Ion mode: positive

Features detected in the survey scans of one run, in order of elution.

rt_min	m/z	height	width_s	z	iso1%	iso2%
15.36	543.215	1.4e1	6	-	-	-
15.36	105.955	1.2e1	8	-	-	-
15.36	485.493	9.3e0	4	-	-	-
15.36	516.466	7.1e0	5	-	-	-
15.37	510.504	5.2e1	8	-	-	-
15.37	564.551	5.2e1	15	-	-	-
15.37	524.510	4.7e1	3	-	-	-
15.37	579.562	2.8e1	7	-	-	-
15.37	583.599	2.2e1	7	-	-	-
15.37	628.582	2.1e1	5	-	-	-
15.37	654.685	1.3e1	6	-	-	-
15.37	576.550	5.2e1	15	1	57	-
15.37	142.991	4.4e1	18	-	-	-
15.37	622.636	4.2e1	11	-	-	-
15.37	662.665	2.9e1	6	-	-	-
15.37	660.647	2.9e1	6	-	-	-
15.37	525.521	2.1e1	10	-	-	-
15.37	645.616	1.9e1	4	-	-	-
15.38	115.967	5.0e1	12	-	-	-
15.38	541.558	2.0e1	6	-	-	-
15.38	167.988	1.4e1	2	-	-	-
15.38	443.342	1.4e1	6	-	-	-
15.38	677.694	1.2e1	9	-	-	-
15.38	726.682	1.1e1	7	-	-	-
15.39	604.584	4.1e1	9	-	-	-
15.39	146.982	3.4e1	8	-	-	-
15.39	494.466	2.9e1	2	-	-	-
15.39	567.576	2.7e1	4	-	-	-
15.39	553.557	2.2e1	5	-	-	-
15.39	688.670	2.1e1	4	-	-	-
15.39	528.544	2.0e1	5	-	-	-
15.39	698.648	1.4e1	4	-	-	-
15.39	685.627	1.3e1	5	-	-	-
15.40	550.540	5.7e1	10	-	-	-
15.40	592.588	5.5e1	6	-	-	-
15.40	554.559	4.9e1	4	-	-	-
15.40	518.476	1.9e1	4	-	-	-
15.40	102.095	1.7e1	4	-	-	-
15.40	124.967	1.3e1	9	-	-	-
15.40	302.900	1.3e1	4	-	-	-
15.40	295.889	7.1e0	4	-	-	-
15.41	101.508	4.6e1	26	-	-	-
15.41	620.612	4.1e1	7	-	-	-
15.41	165.994	3.5e1	5	-	-	-
15.41	589.551	2.7e1	4	-	-	-
15.41	465.270	2.0e1	3	-	-	-
15.41	112.971	9.4e0	5	-	-	-
15.42	582.593	4.6e1	16	-	-	-
15.42	634.634	3.9e1	7	-	-	-
15.42	546.518	2.8e1	7	-	-	-
15.42	114.015	2.7e1	7	-	-	-
15.42	575.545	2.4e1	5	-	-	-
15.42	539.187	1.1e1	4	-	-	-
15.42	498.512	2.8e1	7	-	-	-
15.42	525.512	2.6e1	4	-	-	-
15.42	158.982	1.5e1	8	-	-	-
15.42	401.285	1.4e1	7	-	-	-
15.42	585.528	1.4e1	3	-	-	-
15.43	588.550	3.9e1	4	-	-	-
15.43	563.541	2.4e1	9	-	-	-
15.43	541.551	2.3e1	8	-	-	-
15.43	508.293	1.5e1	6	-	-	-
15.43	207.016	7.4e0	5	-	-	-
15.44	594.598	5.5e1	16	-	-	-
15.44	636.635	3.9e1	4	1	56	-
15.44	546.500	2.8e1	7	-	-	-
15.44	492.455	1.8e1	5	-	-	-
15.45	508.491	4.1e1	7	-	-	-
15.45	560.527	3.9e1	6	-	-	-
15.45	496.492	3.7e1	11	-	-	-
15.45	102.507	1.6e1	13	-	-	-
15.45	694.727	1.2e1	7	-	-	-
15.46	223.988	5.5e1	4	-	-	-
15.46	581.587	3.5e1	12	-	-	-
15.46	630.606	3.2e1	3	1	59	-
15.46	600.565	3.0e1	5	-	-	-
15.46	586.531	2.9e1	5	-	-	-
15.46	117.964	2.7e1	3	-	-	-
15.46	547.509	2.2e1	5	-	-	-
15.46	597.615	2.1e1	8	-	-	-
15.46	612.555	1.7e1	5	-	-	-
15.46	385.290	1.3e1	3	-	-	-
15.47	582.602	3.6e1	4	-	-	-
15.47	453.797	2.6e1	4	-	-	-
15.47	692.700	2.0e1	5	-	-	-
15.47	513.525	1.3e1	5	-	-	-
15.47	566.567	5.4e1	7	-	-	-
15.47	618.594	4.9e1	5	-	-	-
15.47	588.559	3.8e1	3	-	-	-
15.47	182.192	2.5e1	17	-	-	-
15.47	572.515	2.4e1	4	-	-	-
15.47	495.473	1.7e1	6	-	-	-
15.47	654.590	1.4e1	4	-	-	-
15.47	171.150	1.0e1	6	-	-	-
15.48	632.616	3.9e1	12	1	51	-
15.48	602.559	3.7e1	8	-	-	-
15.48	644.610	3.2e1	8	-	-	-
15.48	662.671	3.0e1	4	-	-	-
15.48	101.968	1.2e1	4	-	-	-
15.48	172.983	1.0e1	4	-	-	-
15.48	446.339	8.1e0	5	-	-	-
15.49	560.516	4.1e1	21	-	-	-
15.49	644.622	3.2e1	5	-	-	-
15.49	625.654	1.8e1	5	-	-	-
15.49	516.446	1.4e1	3	-	-	-
15.49	464.424	9.1e0	4	-	-	-
15.50	554.564	5.8e1	8	-	-	-
15.50	145.959	4.3e1	5	-	-	-
15.50	568.585	4.2e1	7	-	-	-
15.50	553.558	2.9e1	5	-	-	-
15.51	507.277	4.8e1	8	-	-	-
15.51	539.543	3.5e1	4	-	-	-
15.51	138.979	3.4e1	12	-	-	-
15.51	676.673	3.2e1	4	-	-	-
15.51	572.522	2.8e1	4	-	-	-
15.51	117.961	2.2e1	5	-	-	-
15.51	544.506	2.1e1	3	-	-	-
15.51	480.450	1.9e1	4	-	-	-
15.51	680.715	1.8e1	5	-	-	-
15.51	113.517	1.4e1	8	-	-	-
15.51	682.636	1.4e1	3	-	-	-
15.51	314.270	1.4e1	5	-	-	-
15.52	313.272	5.1e1	9	-	-	-
15.52	284.912	4.5e1	8	-	-	-
15.52	534.500	4.4e1	2	-	-	-
15.52	593.596	3.2e1	4	-	-	-
15.52	605.570	2.8e1	3	-	-	-
15.52	532.488	2.7e1	3	-	-	-
15.52	100.960	2.5e1	10	-	-	-
15.52	541.232	1.4e1	5	-	-	-
15.52	183.970	1.2e1	6	-	-	-
15.52	355.286	1.1e1	4	-	-	-
15.52	124.968	1.0e1	5	-	-	-
15.53	608.618	5.7e1	3	-	-	-
15.53	622.624	5.7e1	19	-	-	-
15.53	611.631	2.1e1	3	-	-	-
15.53	651.667	1.7e1	8	-	-	-
15.53	182.962	5.3e1	4	-	-	-
15.53	636.640	4.8e1	6	-	-	-
15.53	539.534	3.5e1	6	-	-	-
15.53	658.620	3.3e1	6	-	-	-
15.53	638.663	3.0e1	6	-	-	-
15.53	575.538	2.6e1	6	-	-	-
15.53	470.478	1.9e1	11	-	-	-
15.54	596.612	4.6e1	23	-	-	-
15.54	535.509	3.0e1	14	-	-	-
15.54	511.499	2.6e1	4	-	-	-
15.54	286.911	2.3e1	6	-	-	-
15.54	445.324	1.3e1	4	-	-	-
15.54	185.985	1.2e1	4	-	-	-
15.54	711.686	1.1e1	5	-	-	-
15.55	510.509	4.4e1	4	-	-	-
15.55	186.986	4.3e1	5	-	-	-
15.55	525.529	2.6e1	5	-	-	-
15.56	646.631	3.8e1	9	-	-	-
15.56	496.481	3.6e1	6	-	-	-
15.56	146.982	3.2e1	5	-	-	-
15.56	549.520	2.5e1	4	-	-	-
15.56	587.545	1.8e1	6	-	-	-
15.56	643.593	1.8e1	5	-	-	-
15.56	313.908	1.2e1	5	-	-	-
15.57	565.557	4.2e1	16	-	-	-
15.57	589.560	2.4e1	3	-	-	-
15.57	603.560	2.4e1	4	-	-	-
15.57	686.675	2.3e1	3	-	-	-
15.57	649.627	2.1e1	3	-	-	-
15.57	113.964	1.6e1	6	-	-	-
15.57	156.990	1.5e1	7	-	-	-
15.57	754.701	1.4e1	6	-	-	-
15.57	391.284	1.1e1	4	-	-	-
15.57	101.965	9.7e0	9	-	-	-
15.58	579.571	3.9e1	14	-	-	-
15.58	676.660	3.4e1	7	-	-	-
15.58	247.883	1.2e1	6	-	-	-
15.58	554.571	5.5e1	4	-	-	-
15.58	662.668	4.2e1	5	-	-	-
15.58	510.501	3.7e1	4	-	-	-
15.58	547.501	2.5e1	8	-	-	-
15.58	110.975	7.1e0	7	-	-	-
15.59	546.506	3.3e1	8	-	-	-
15.59	544.488	1.7e1	6	-	-	-
15.59	668.605	1.3e1	4	-	-	-
15.60	594.602	5.4e1	6	-	-	-
15.60	595.613	3.3e1	4	-	-	-
15.60	509.486	2.1e1	8	-	-	-
15.61	540.551	5.7e1	22	-	-	-
15.61	635.636	3.7e1	5	-	-	-
15.61	561.523	2.6e1	4	-	-	-
15.61	110.018	2.2e1	7	-	-	-
15.62	644.614	3.6e1	5	-	-	-
15.62	551.538	3.6e1	9	-	-	-
15.62	674.660	3.5e1	11	-	-	-
15.62	394.345	1.2e1	3	-	-	-
15.62	716.202	9.5e0	5	-	-	-
15.63	648.653	5.0e1	3	-	-	-
15.63	223.995	4.5e1	4	-	-	-
15.63	245.884	4.4e1	5	-	-	-
15.63	676.681	3.5e1	7	-	-	-
15.63	660.635	3.3e1	4	-	-	-
15.63	498.505	3.2e1	7	-	-	-
